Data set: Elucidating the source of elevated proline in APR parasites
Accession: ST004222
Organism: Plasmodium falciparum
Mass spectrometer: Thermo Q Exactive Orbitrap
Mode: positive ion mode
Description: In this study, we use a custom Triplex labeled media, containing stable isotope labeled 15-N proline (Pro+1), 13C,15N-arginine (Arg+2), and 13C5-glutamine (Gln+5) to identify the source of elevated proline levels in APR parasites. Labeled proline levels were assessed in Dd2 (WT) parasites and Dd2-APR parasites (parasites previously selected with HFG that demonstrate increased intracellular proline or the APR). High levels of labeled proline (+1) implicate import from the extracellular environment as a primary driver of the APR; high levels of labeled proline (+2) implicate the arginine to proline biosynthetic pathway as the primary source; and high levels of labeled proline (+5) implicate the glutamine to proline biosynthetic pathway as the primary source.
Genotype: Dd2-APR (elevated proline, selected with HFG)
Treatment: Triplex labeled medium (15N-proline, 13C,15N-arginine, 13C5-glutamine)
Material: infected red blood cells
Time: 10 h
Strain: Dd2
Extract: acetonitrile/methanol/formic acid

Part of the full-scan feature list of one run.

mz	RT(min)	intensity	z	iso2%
205.119	8.03	2.5e5	-	-
289.077	8.03	2.9e5	-	-
125.091	8.03	2.2e5	-	-
227.064	8.03	1.9e5	-	-
316.016	8.03	1.9e5	-	-
316.151	8.04	6.7e5	-	-
205.082	8.04	4.8e5	-	-
119.069	8.04	1.6e5	-	-
239.008	8.04	1.6e5	-	-
185.033	8.04	7.0e5	-	-
157.049	8.04	5.4e5	-	-
76.076	8.05	2.7e5	-	-
160.108	8.05	1.6e5	-	-
158.922	8.06	1.7e5	-	-
118.104	8.06	2.5e5	-	-
161.032	8.07	1.9e5	-	-
398.841	8.07	1.7e5	-	-
77.038	8.07	3.6e5	-	-
118.037	8.07	2.4e5	-	-
278.881	8.07	1.8e5	-	-
154.027	8.07	1.6e5	-	-
262.907	8.08	5.8e5	-	-
116.680	8.08	1.7e5	-	-
115.466	8.08	1.6e5	-	-
146.165	8.08	1.7e5	-	-
192.123	8.09	9.7e5	1	-
142.948	8.09	9.3e5	-	-
116.038	8.09	5.6e5	-	-
70.065	8.10	1.1e6	-	-
382.866	8.11	3.4e5	-	-
104.107	8.11	9.4e5	-	-
119.075	8.11	4.3e5	-	-
116.104	8.11	3.8e5	-	-
385.129	8.12	9.8e5	1	6
254.125	8.12	5.2e5	-	-
116.058	8.12	2.8e5	-	-
249.109	8.12	2.9e5	-	-
245.093	8.12	1.7e5	-	-
248.164	8.13	3.2e5	1	-
223.111	8.13	3.1e5	1	24
